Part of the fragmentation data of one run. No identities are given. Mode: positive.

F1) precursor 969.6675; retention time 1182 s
122.057 (3)
139.975 (2)
238.839 (2)
289.811 (2)
327.213 (2)
330.760 (2)
343.211 (2)
406.786 (2)
467.654 (3)
470.321 (2)
569.445 (2)
692.994 (3)
869.866 (3)
969.667 (100)

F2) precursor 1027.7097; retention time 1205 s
79.876 (2)
115.857 (2)
224.024 (2)
232.972 (3)
253.876 (2)
262.209 (2)
354.328 (2)
448.780 (3)
541.218 (2)
1027.709 (100)

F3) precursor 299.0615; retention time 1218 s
109.101 (57)
157.101 (96)
204.158 (52)
211.147 (91)
214.203 (51)
225.127 (100)
237.281 (48)
239.145 (59)
251.946 (51)
253.193 (92)
271.144 (59)
281.191 (89)
284.119 (82)
285.027 (62)

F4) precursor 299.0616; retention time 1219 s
51.919 (58)
95.085 (52)
135.080 (55)
149.965 (52)
178.975 (52)
197.131 (82)
211.147 (100)
225.088 (50)
225.163 (54)
239.177 (58)
241.120 (56)
243.846 (51)
270.846 (52)
281.190 (64)

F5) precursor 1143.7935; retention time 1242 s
121.006 (6)
127.120 (6)
164.861 (6)
178.025 (7)
182.843 (6)
285.225 (6)
326.669 (6)
386.088 (6)
625.001 (7)
671.337 (7)
724.698 (7)
766.552 (7)
1058.070 (6)
1143.790 (100)

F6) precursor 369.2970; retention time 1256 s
324.325 (1)
369.297 (100)

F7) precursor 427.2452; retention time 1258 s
95.085 (6)
121.038 (4)
123.117 (4)
167.104 (45)
171.005 (4)
189.015 (12)
276.903 (7)
301.140 (9)
315.120 (100)
324.931 (4)
383.253 (4)
385.255 (72)
419.986 (4)
427.251 (66)

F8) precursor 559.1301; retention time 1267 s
79.054 (4)
81.019 (4)
105.070 (5)
109.028 (6)
111.044 (7)
121.101 (4)
147.117 (5)
159.117 (6)
173.132 (6)
241.194 (7)
259.206 (9)
372.977 (4)
425.661 (5)
559.130 (100)

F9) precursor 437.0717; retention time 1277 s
91.054 (5)
235.983 (6)
237.980 (5)
268.978 (100)
272.973 (4)
285.009 (15)
286.989 (72)
288.969 (9)
303.019 (7)
304.999 (38)
316.899 (12)
345.008 (11)
361.041 (97)
379.051 (13)

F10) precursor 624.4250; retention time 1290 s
137.096 (4)
253.087 (4)
285.112 (3)
319.132 (5)
323.165 (4)
327.195 (100)
351.160 (9)
355.190 (67)
375.194 (12)
407.221 (15)
431.256 (11)
459.325 (5)
463.285 (8)
487.320 (10)

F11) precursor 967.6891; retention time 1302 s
59.991 (2)
75.916 (2)
170.943 (2)
172.022 (2)
238.974 (2)
239.122 (2)
273.242 (2)
317.243 (2)
400.891 (2)
687.975 (2)
689.429 (2)
753.114 (2)
959.952 (2)
967.688 (100)

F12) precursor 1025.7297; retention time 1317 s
111.077 (3)
159.829 (3)
168.092 (3)
188.961 (3)
203.879 (3)
229.133 (3)
268.851 (3)
272.904 (3)
382.845 (3)
486.096 (3)
529.646 (3)
541.768 (3)
547.497 (3)
1025.732 (100)

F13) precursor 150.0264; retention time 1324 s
66.042 (1)
94.036 (1)
112.047 (1)
121.028 (2)
122.032 (13)
150.027 (100)

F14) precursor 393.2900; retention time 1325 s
85.959 (34)
95.090 (30)
129.032 (33)
131.077 (32)
138.901 (32)
149.023 (100)
150.026 (77)
161.020 (34)
185.023 (33)
206.202 (36)
229.070 (31)
256.277 (37)
280.235 (30)

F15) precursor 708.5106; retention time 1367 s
236.148 (4)
383.140 (7)
439.202 (39)
472.359 (4)
495.265 (100)
551.328 (23)

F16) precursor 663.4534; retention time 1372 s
327.075 (5)
383.140 (25)
439.202 (77)
440.205 (2)
495.265 (100)
496.267 (3)
551.324 (5)

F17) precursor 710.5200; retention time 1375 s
201.858 (5)
227.198 (12)
228.203 (7)
383.136 (6)
384.140 (7)
398.960 (5)
439.201 (14)
440.206 (38)
441.209 (32)
495.267 (22)
496.268 (93)
497.271 (100)
552.333 (16)
553.332 (22)

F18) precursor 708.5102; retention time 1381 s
236.149 (4)
383.141 (6)
439.203 (32)
472.364 (2)
495.266 (100)
551.328 (20)

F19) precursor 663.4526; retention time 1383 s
112.059 (2)
234.211 (2)
307.109 (2)
323.817 (2)
327.077 (4)
329.141 (2)
343.132 (8)
382.355 (3)
383.140 (29)
388.951 (3)
407.459 (3)
439.202 (70)
495.265 (100)
551.327 (6)

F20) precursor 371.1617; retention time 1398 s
62.028 (6)
70.900 (4)
91.057 (6)
91.062 (4)
98.097 (4)
137.824 (4)
158.855 (4)
191.124 (4)
205.888 (4)
210.857 (4)
255.036 (4)
321.241 (4)
329.193 (11)
371.163 (100)

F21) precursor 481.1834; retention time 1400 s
69.051 (6)
127.120 (5)
132.068 (5)
182.219 (5)
198.965 (100)
199.053 (5)
242.954 (37)
311.090 (66)
325.068 (40)
355.079 (79)
369.059 (15)
419.987 (5)
440.678 (5)
481.184 (10)

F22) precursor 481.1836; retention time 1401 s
62.981 (6)
104.075 (7)
159.860 (7)
198.964 (100)
221.073 (6)
242.955 (41)
311.090 (98)
323.315 (7)
325.068 (50)
355.079 (74)
369.057 (18)
449.442 (7)
468.197 (7)
481.183 (15)

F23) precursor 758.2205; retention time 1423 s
91.057 (34)
149.044 (15)
167.055 (44)
221.083 (7)
225.042 (23)
239.094 (28)
281.049 (12)
285.007 (12)
299.061 (100)
303.021 (6)
342.994 (9)
344.975 (24)
355.070 (9)
359.029 (47)

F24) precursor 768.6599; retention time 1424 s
83.085 (4)
97.100 (5)
126.055 (30)
196.013 (4)
257.969 (4)
348.323 (11)
358.307 (12)
376.321 (100)
392.422 (4)
395.147 (4)
555.169 (5)
563.223 (4)
655.906 (4)
768.668 (15)

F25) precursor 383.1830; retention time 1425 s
94.894 (5)
106.945 (4)
142.938 (81)
161.969 (5)
176.917 (4)
178.841 (4)
189.076 (5)
235.050 (5)
280.995 (5)
293.108 (5)
303.228 (8)
310.795 (5)
327.074 (6)
383.183 (100)

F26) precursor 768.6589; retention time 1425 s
69.083 (5)
97.100 (8)
126.054 (30)
185.184 (4)
348.324 (9)
358.308 (9)
376.320 (100)
641.902 (5)
660.782 (4)
714.182 (4)
730.521 (7)
742.168 (5)
754.639 (7)
768.653 (15)

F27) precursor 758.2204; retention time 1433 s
91.057 (41)
149.045 (18)
167.055 (51)
225.042 (24)
227.020 (7)
239.095 (32)
281.051 (10)
283.027 (6)
285.011 (9)
299.061 (100)
342.994 (6)
344.976 (24)
355.067 (6)
359.028 (54)

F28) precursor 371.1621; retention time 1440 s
80.959 (4)
82.889 (5)
136.960 (4)
140.823 (4)
171.927 (4)
196.231 (5)
282.272 (4)
329.190 (12)
358.056 (5)
371.163 (100)

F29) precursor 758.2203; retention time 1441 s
91.057 (42)
149.045 (14)
167.055 (46)
221.084 (8)
225.043 (22)
239.095 (24)
281.051 (11)
285.009 (13)
299.062 (100)
303.021 (12)
342.995 (7)
344.977 (28)
355.070 (9)
359.028 (41)

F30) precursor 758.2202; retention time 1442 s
91.057 (35)
149.045 (17)
167.056 (44)
184.941 (6)
225.043 (28)
227.023 (8)
239.095 (28)
281.051 (11)
299.061 (100)
344.977 (18)
355.071 (6)
359.028 (56)
415.035 (10)
689.506 (6)

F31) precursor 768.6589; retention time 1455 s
62.896 (6)
80.016 (5)
126.055 (27)
269.808 (7)
376.321 (100)
700.516 (7)
768.652 (16)

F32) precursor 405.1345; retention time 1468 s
115.964 (95)
131.000 (11)
133.974 (100)
140.996 (12)
143.000 (13)
145.016 (29)
155.037 (10)
155.995 (14)
156.991 (19)
161.011 (11)
173.047 (14)
211.098 (14)
213.932 (20)
231.942 (25)

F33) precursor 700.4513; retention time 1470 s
70.067 (6)
71.085 (11)
85.974 (8)
86.005 (23)
102.000 (21)
147.045 (6)
214.126 (100)
263.322 (6)
273.184 (31)
319.016 (24)
375.150 (9)
445.158 (32)
571.295 (6)
576.589 (6)

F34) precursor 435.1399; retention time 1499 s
91.053 (3)
134.141 (3)
178.979 (5)
267.082 (4)
269.096 (5)
360.288 (3)
367.065 (11)
369.081 (31)
379.085 (6)
387.092 (7)
389.107 (33)
407.118 (100)
412.123 (40)
430.135 (26)

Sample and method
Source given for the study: environmental samples
MS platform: Q Exactive
Study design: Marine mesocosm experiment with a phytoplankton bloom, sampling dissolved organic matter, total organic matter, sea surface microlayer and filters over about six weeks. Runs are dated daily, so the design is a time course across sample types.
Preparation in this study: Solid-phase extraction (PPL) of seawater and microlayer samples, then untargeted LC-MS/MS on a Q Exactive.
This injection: material: dissolved organic matter; extract: solid-phase extraction (PPL); setting: seaspray mesocosm
Data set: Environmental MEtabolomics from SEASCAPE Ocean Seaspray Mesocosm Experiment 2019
